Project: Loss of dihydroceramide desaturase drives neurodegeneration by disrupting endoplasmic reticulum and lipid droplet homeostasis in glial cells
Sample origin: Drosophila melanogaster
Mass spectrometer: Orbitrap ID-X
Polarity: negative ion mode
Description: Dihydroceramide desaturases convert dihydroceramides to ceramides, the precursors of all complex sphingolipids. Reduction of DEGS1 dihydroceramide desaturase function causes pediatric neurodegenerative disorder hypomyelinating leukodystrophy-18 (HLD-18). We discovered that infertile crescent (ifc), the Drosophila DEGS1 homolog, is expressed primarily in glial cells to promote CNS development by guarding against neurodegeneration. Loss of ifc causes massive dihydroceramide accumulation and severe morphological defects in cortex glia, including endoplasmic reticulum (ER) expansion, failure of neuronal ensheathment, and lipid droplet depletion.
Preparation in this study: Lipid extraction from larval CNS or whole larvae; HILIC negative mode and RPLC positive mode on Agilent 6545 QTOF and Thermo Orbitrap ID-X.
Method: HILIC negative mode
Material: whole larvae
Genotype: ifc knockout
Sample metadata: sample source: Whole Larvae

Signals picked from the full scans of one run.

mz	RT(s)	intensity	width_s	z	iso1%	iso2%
143.035	325	4.7e5	6	-	-	-
113.024	326	6.1e5	6	1	6	1
124.007	326	2.7e6	6	1	2	5
367.105	326	7.0e5	13	1	9	-
101.024	326	6.0e5	5	-	-	-
71.014	326	4.5e5	8	-	-	-
337.077	326	2.9e5	10	1	9	-
118.051	328	4.7e5	2	-	-	-
89.024	328	6.2e5	2	-	-	-
94.981	328	5.9e5	3	-	-	-
101.024	330	5.0e5	1	-	-	-
215.033	330	2.7e5	12	1	6	30
118.051	331	2.2e6	2	-	-	-
89.024	331	5.7e5	2	-	-	-
118.051	332	2.9e6	5	1	4	1
298.114	332	3.9e5	7	-	-	-
124.007	333	4.5e5	2	-	-	-
114.056	333	3.4e5	3	-	-	-
74.025	334	2.3e5	9	1	3	-
94.981	335	7.4e5	2	-	-	-
346.055	336	5.8e6	10	-	-	-
118.051	336	2.3e6	5	1	5	-
71.014	336	3.2e5	1	-	-	-
89.024	337	5.6e5	2	-	-	-
94.981	337	8.0e5	4	-	-	-
347.058	337	6.1e5	9	1	11	1
526.120	337	4.4e5	7	1	15	4
202.079	337	2.5e5	11	-	-	-
89.024	338	6.9e5	9	-	-	-
94.981	339	7.9e5	4	-	-	-
89.024	339	6.1e5	2	1	4	-
179.056	340	1.1e6	21	1	6	-
113.024	340	5.4e5	3	-	-	-
71.014	340	4.2e5	2	-	-	-
161.045	340	3.4e5	26	1	6	-
267.072	340	2.6e5	6	1	8	1
113.024	341	6.6e5	3	-	-	-
117.019	342	1.5e6	2	-	-	-
89.024	342	7.3e5	9	-	-	-
128.035	342	5.8e5	4	-	-	-
146.046	342	4.3e6	2	-	-	-
143.035	343	5.1e5	12	1	7	-
101.024	343	6.7e5	18	-	-	-
94.981	344	6.8e5	5	-	-	-
71.014	344	4.8e5	5	-	-	-
146.046	344	6.9e6	2	1	6	-
113.024	344	7.2e5	4	1	6	-
117.019	344	3.6e6	2	-	-	-
102.056	345	5.0e5	2	1	6	-
71.014	345	3.4e5	2	-	-	-
94.981	346	4.9e5	2	-	-	-
146.046	346	1.1e7	2	-	-	-
113.025	346	5.1e5	2	-	-	-
102.056	347	6.7e5	2	1	6	-
117.019	348	6.4e6	2	1	0	1
88.041	348	6.8e5	2	-	-	-
128.035	348	1.4e6	6	1	5	-
147.049	348	7.3e5	10	1	2	-
117.019	349	6.6e6	6	1	0	-
88.040	349	1.7e6	2	-	-	-
73.029	349	3.7e5	12	1	4	-
118.023	349	2.9e5	11	1	1	-
89.024	349	2.8e5	3	-	-	-
146.046	350	1.3e7	5	-	-	-
306.076	350	4.4e6	9	1	10	3
88.040	350	2.4e6	2	-	-	-
128.035	350	1.4e6	7	-	-	-
102.056	350	8.0e5	5	-	-	-
94.981	350	5.0e5	2	-	-	-
152.534	350	2.4e5	9	-	-	-
88.040	351	3.6e6	2	-	-	-
88.040	352	3.7e6	2	-	-	-
154.062	352	3.5e6	2	-	-	-
88.040	352	4.0e6	1	-	-	-
102.056	353	6.2e5	4	-	-	-
154.062	354	6.8e6	2	-	-	-
88.040	355	3.8e6	5	1	0	-
94.981	355	4.8e5	2	-	-	-
146.046	355	5.9e6	3	-	-	-
88.040	357	3.0e6	2	1	3	-
128.035	357	4.6e5	3	-	-	-
154.062	357	8.7e6	3	1	7	-
174.041	357	7.6e5	9	1	6	-
366.049	357	3.1e5	6	1	9	1
93.046	358	4.1e5	10	-	-	-
110.072	358	2.2e5	8	1	6	-
117.019	359	1.7e6	5	-	-	-
146.046	360	1.6e6	4	-	-	-
132.030	363	7.2e5	5	1	4	-
146.046	364	8.5e5	4	-	-	-
94.981	364	5.1e5	4	-	-	-
131.046	365	8.2e5	3	-	-	-
145.062	366	5.6e6	3	1	2	-
132.030	366	7.3e5	6	-	-	-
88.040	366	6.4e5	3	-	-	-
94.981	366	4.6e5	2	-	-	-
171.006	367	2.5e6	2	-	-	-
127.051	367	4.7e5	3	-	-	-
215.115	367	3.3e5	2	-	-	-
88.040	367	5.2e5	3	-	-	-
146.046	367	4.3e5	2	-	-	-
117.019	367	4.1e5	2	-	-	-
113.036	368	2.2e5	8	1	5	-
131.046	368	1.6e6	10	1	4	1
145.062	369	9.1e6	3	1	6	1
171.006	369	6.1e6	2	-	-	-
147.030	369	5.9e5	2	-	-	-
127.051	370	9.3e5	4	1	6	-
128.035	370	5.3e5	3	-	-	-
215.115	370	6.5e5	8	1	7	-
128.035	371	5.3e5	6	-	-	-
117.019	371	3.1e5	2	-	-	-
127.051	371	8.8e5	7	-	-	-
147.030	372	5.5e6	2	-	-	-
78.959	372	2.6e5	6	-	-	-
171.006	373	8.9e6	6	1	3	1
343.019	373	1.6e6	6	1	5	2
129.019	373	1.1e6	3	1	6	-
513.124	374	5.6e5	5	1	13	5
487.179	374	2.8e5	5	1	19	-
341.108	376	2.0e6	10	1	8	1
145.014	376	1.1e6	6	-	-	-
117.019	376	2.5e5	7	-	-	-
303.053	376	2.1e5	7	1	9	-
147.030	376	1.4e7	4	1	6	-
101.024	377	4.0e5	5	-	-	-
128.035	377	2.7e5	4	-	-	-
129.019	377	1.7e6	10	1	5	-
96.970	377	9.7e5	3	-	-	-
182.059	377	2.1e5	3	-	-	-
145.015	378	9.1e5	2	-	-	-
101.025	378	3.7e5	2	-	-	-
94.981	378	3.7e5	3	-	-	-
78.959	378	2.2e5	5	-	-	-
154.062	378	5.0e5	5	-	-	-
147.030	378	1.4e7	6	1	0	1
88.040	378	5.3e5	12	-	-	-
145.014	379	8.2e5	2	-	-	-
182.059	379	4.0e5	2	1	5	-
96.970	381	1.5e6	3	-	-	-
104.035	381	6.7e5	4	-	-	-
244.059	381	5.4e5	7	1	5	-
182.059	381	4.1e5	3	-	-	-
78.959	381	2.6e5	7	-	-	-
96.970	382	1.5e6	6	-	-	-
88.040	382	5.0e5	5	-	-	-
93.009	382	2.4e5	3	-	-	-
74.025	382	4.0e5	4	-	-	-
104.035	384	7.6e5	5	1	3	-
74.025	384	5.5e5	3	-	-	-
101.024	384	2.2e5	3	-	-	-
147.030	384	7.1e6	4	-	-	-
94.981	384	3.6e5	2	-	-	-
129.019	386	5.0e5	2	-	-	-
74.025	386	4.4e5	4	1	3	-
88.040	386	3.5e5	2	-	-	-
93.009	386	2.9e5	3	-	-	-
104.035	387	4.6e5	4	-	-	-
94.981	387	3.8e5	3	-	-	-
88.040	387	2.8e5	3	-	-	-
96.970	388	1.6e6	4	-	-	-
161.045	388	3.7e5	8	1	6	-
88.040	388	2.9e5	12	-	-	-
78.959	389	3.6e5	3	-	-	-
96.970	389	1.9e6	2	-	-	-
96.970	390	5.0e6	3	-	-	-
214.049	390	2.5e6	3	-	-	-
194.947	390	7.0e5	2	-	-	-
96.970	391	4.4e6	2	-	-	-
78.959	392	1.3e6	4	-	-	-
312.025	393	2.6e5	7	1	5	-
258.039	393	3.4e5	8	1	5	-
78.959	395	1.7e6	3	-	-	-
96.970	396	6.9e6	2	-	-	-
158.925	396	2.1e5	5	-	-	-
194.947	396	2.9e6	9	-	-	-
78.959	396	1.8e6	2	-	-	-
292.924	396	1.1e6	8	-	-	-
176.936	397	9.4e5	9	1	0	1
133.014	397	6.4e5	2	-	-	-
96.970	398	7.7e6	8	1	0	-
78.959	398	1.7e6	2	-	-	-
133.014	398	2.9e6	2	-	-	-
158.925	398	2.4e5	8	-	-	-
147.030	398	2.3e5	2	-	-	-
96.970	399	6.5e6	2	1	0	-
96.970	400	6.1e6	2	-	-	-
133.014	400	7.6e6	2	-	-	-
96.970	401	4.6e6	2	-	-	-
78.959	402	1.1e6	2	-	-	-
78.959	403	9.4e5	3	-	-	-
606.075	403	6.0e5	6	1	15	-
275.022	403	5.8e5	5	1	7	1
93.009	403	2.9e5	22	-	-	-
537.064	403	2.9e5	5	1	9	5
96.970	404	3.3e6	4	-	-	-
115.004	404	7.4e5	2	-	-	-
161.045	404	3.9e5	5	-	-	-
347.039	405	2.6e5	7	1	9	-
133.014	405	1.7e7	2	1	4	1
439.086	405	1.9e6	5	1	10	3
115.004	405	1.1e6	5	1	4	1
781.203	405	7.4e5	6	1	27	10
94.981	406	4.9e5	9	-	-	-
133.014	406	1.6e7	5	1	5	1
475.131	407	6.3e5	7	1	18	-
202.084	408	4.4e5	9	-	-	-
745.226	408	3.2e5	4	1	28	-
202.070	408	3.4e5	3	-	-	-
140.012	409	3.9e5	2	-	-	-
341.108	409	3.5e7	11	1	14	2
683.225	409	6.8e6	8	1	21	-
384.114	410	2.0e6	8	1	11	3
401.130	410	1.6e6	9	1	16	3
202.071	410	3.3e5	6	-	-	-
202.079	411	4.9e5	25	-	-	-
685.231	411	4.4e5	7	1	22	-
140.012	411	1.1e6	2	-	-	-
341.121	411	2.1e5	8	-	-	-
202.072	412	3.9e5	3	-	-	-
482.129	413	1.7e6	8	-	-	-
824.246	413	7.1e5	6	1	30	10
202.085	414	3.1e5	5	-	-	-
483.132	414	2.5e5	8	-	-	-
140.012	415	2.1e6	5	1	2	1
333.059	415	3.3e5	9	1	10	-
140.012	416	1.7e6	3	-	-	-
96.970	418	4.2e5	2	-	-	-
88.040	418	2.4e5	21	-	-	-
96.970	419	3.5e5	4	-	-	-
96.970	423	3.0e5	2	-	-	-
426.022	424	7.8e5	8	1	7	1
93.010	425	3.4e5	3	-	-	-
96.970	426	2.8e5	8	-	-	-
94.981	427	3.5e5	2	-	-	-
93.009	428	3.5e5	7	-	-	-
94.981	429	3.7e5	4	-	-	-
94.981	432	3.5e5	3	-	-	-
94.981	434	3.2e5	3	-	-	-
93.009	435	3.3e5	2	-	-	-
341.108	436	2.9e6	2	1	14	2
439.086	436	4.9e5	2	-	-	-
133.014	436	4.0e5	2	-	-	-
93.010	436	3.1e5	3	-	-	-
259.023	437	2.2e6	9	1	6	2
289.033	437	6.1e5	9	1	6	-
94.981	437	3.3e5	4	-	-	-
93.009	437	3.3e5	3	-	-	-
173.009	438	4.3e5	7	1	7	1
94.981	439	3.3e5	2	-	-	-
93.010	439	3.2e5	3	-	-	-
94.981	440	3.4e5	3	-	-	-
93.009	440	3.3e5	4	-	-	-
161.046	441	3.6e5	18	1	6	-
266.088	442	7.6e5	5	1	10	1
94.981	442	3.2e5	3	-	-	-
93.010	442	3.0e5	4	-	-	-
503.162	444	3.6e5	8	1	14	3
94.981	444	2.9e5	3	-	-	-
94.981	447	3.1e5	3	-	-	-
362.050	448	2.7e5	7	1	7	2
96.960	454	2.9e5	11	-	-	-
259.023	456	4.5e6	3	1	7	-
96.970	457	2.4e5	3	-	-	-
519.053	458	6.6e5	5	-	-	-
96.970	458	2.7e5	6	-	-	-
503.162	458	2.5e5	5	1	20	-
78.959	458	2.1e5	2	-	-	-
259.023	459	8.1e6	4	1	7	2
94.981	459	3.4e5	11	-	-	-
129.513	459	2.2e5	2	-	-	-
202.079	459	5.7e5	8	-	-	-
202.085	459	3.0e5	3	-	-	-
202.084	459	2.6e5	5	-	-	-
202.087	459	2.5e5	2	-	-	-
96.960	460	2.7e5	4	-	-	-
202.072	460	2.7e5	3	-	-	-
129.513	461	3.8e5	2	-	-	-
260.033	461	1.3e7	5	1	10	1
520.064	461	1.0e6	5	-	-	-
93.009	461	3.3e5	4	-	-	-
180.067	462	9.1e5	8	1	9	-
78.959	462	7.4e5	4	-	-	-
129.513	462	3.9e5	5	-	-	-
521.074	463	1.6e6	7	1	16	3
180.067	463	8.3e5	2	-	-	-
205.035	467	2.6e5	5	-	-	-
96.960	468	6.3e5	3	-	-	-
93.009	468	3.3e5	7	-	-	-
94.981	468	2.8e5	2	-	-	-
93.010	469	3.2e5	2	-	-	-
96.960	470	9.0e5	2	-	-	-
96.960	471	9.5e5	3	-	-	-
93.009	471	3.2e5	2	-	-	-
94.981	471	2.8e5	5	-	-	-
93.009	473	3.3e5	6	-	-	-
96.960	473	9.5e5	7	1	0	-
421.075	475	2.3e5	7	1	9	-
94.981	478	2.9e5	6	-	-	-
94.981	479	2.6e5	2	-	-	-
94.981	482	2.7e5	4	-	-	-
93.009	482	3.7e5	8	-	-	-
94.981	483	2.8e5	3	-	-	-
93.010	486	3.2e5	10	-	-	-
94.981	488	2.6e5	6	-	-	-
94.981	491	2.5e5	6	-	-	-
191.020	492	5.1e6	3	-	-	-
111.009	492	3.7e5	2	1	7	-
111.009	493	5.2e5	3	1	5	-
94.981	494	2.4e5	3	-	-	-
111.009	496	6.6e5	2	1	6	-
191.020	496	8.8e6	8	1	7	1
212.989	496	2.2e5	9	1	5	12
111.009	497	7.2e5	9	1	5	-
175.025	498	2.6e5	10	1	6	-
93.010	500	3.3e5	6	-	-	-
93.010	507	2.8e5	6	-	-	-
174.957	509	8.8e5	79	-	-	-
156.946	509	6.3e5	38	-	-	-
93.010	513	2.7e5	6	-	-	-
93.009	521	2.8e5	12	-	-	-
93.009	528	2.6e5	8	-	-	-
93.009	536	2.6e5	6	-	-	-
93.010	537	2.6e5	3	1	5	-
156.946	538	4.7e5	95	-	-	-
93.009	540	2.8e5	5	-	-	-
93.010	542	2.8e5	2	-	-	-
93.009	543	2.9e5	2	-	-	-
307.151	545	2.2e5	12	1	9	1
93.009	546	2.9e5	4	-	-	-
93.010	548	2.8e5	4	-	-	-
93.009	550	2.8e5	4	-	-	-
93.010	553	2.8e5	3	-	-	-
93.009	555	2.8e5	7	-	-	-
93.009	566	3.1e5	13	-	-	-
93.009	578	3.1e5	9	-	-	-
93.009	589	3.1e5	8	-	-	-
93.009	592	2.9e5	4	-	-	-
93.009	597	3.0e5	6	-	-	-
93.009	601	3.4e5	7	-	-	-
93.010	602	2.9e5	3	-	-	-
341.108	603	2.8e6	2	-	-	-
191.020	603	5.7e5	3	1	6	1
133.014	603	3.7e5	2	-	-	-
202.079	603	2.3e5	2	-	-	-
180.067	603	2.3e5	2	-	-	-
93.010	606	2.8e5	2	1	8	-
341.108	606	4.1e5	2	1	11	2
133.014	606	4.1e5	2	1	5	1
202.079	606	3.8e5	2	-	-	-
94.981	606	2.5e5	7	-	-	-
93.009	607	4.9e5	4	1	5	-
93.009	615	3.4e5	4	-	-	-
341.108	620	3.0e5	2	1	8	1
191.020	620	2.9e5	9	1	5	1
133.014	620	2.4e5	3	1	4	-
93.009	621	3.8e5	6	-	-	-
93.009	624	3.0e5	4	-	-	-
93.009	626	3.2e5	6	-	-	-
93.010	631	2.8e5	3	-	-	-
156.946	633	2.8e5	28	-	-	-
145.098	636	4.6e5	6	-	-	-
93.009	638	2.7e5	3	-	-	-
145.098	638	4.3e5	6	1	7	-
93.010	639	2.8e5	3	-	-	-
93.009	643	2.9e5	14	-	-	-
173.104	647	1.2e6	3	-	-	-
173.104	653	2.0e6	9	1	6	-
131.083	653	8.4e5	11	1	0	-
93.009	654	2.7e5	5	-	-	-
93.009	659	3.1e5	6	-	-	-
93.010	665	3.4e5	2	1	4	-
156.946	665	2.6e5	18	-	-	-
93.009	669	3.0e5	6	-	-	-
93.010	670	2.8e5	3	-	-	-
93.009	673	2.9e5	8	-	-	-
174.957	681	3.5e5	28	-	-	-
93.010	685	2.8e5	3	-	-	-
93.009	687	3.0e5	3	-	-	-
93.009	690	3.0e5	3	-	-	-
156.946	690	2.5e5	9	-	-	-
93.009	691	3.1e5	5	-	-	-
93.009	695	3.2e5	6	-	-	-
93.010	700	2.8e5	5	-	-	-
156.946	700	2.4e5	7	-	-	-
156.946	707	2.1e5	5	-	-	-
93.010	708	2.9e5	3	-	-	-
93.009	710	2.7e5	5	-	-	-
93.010	714	2.4e5	4	-	-	-
100.986	715	3.4e5	4	-	-	-
93.009	715	2.7e5	14	-	-	-
228.932	717	4.3e5	3	-	-	-
100.986	719	1.2e6	6	-	-	-
122.968	720	8.9e5	6	-	-	-
228.932	720	1.1e6	4	1	2	2
188.939	720	9.9e5	4	-	-	-
294.903	721	5.6e5	9	-	-	-
400.867	721	4.7e5	7	1	3	1
164.978	721	2.3e5	12	-	-	-
94.981	722	2.1e5	5	-	-	-
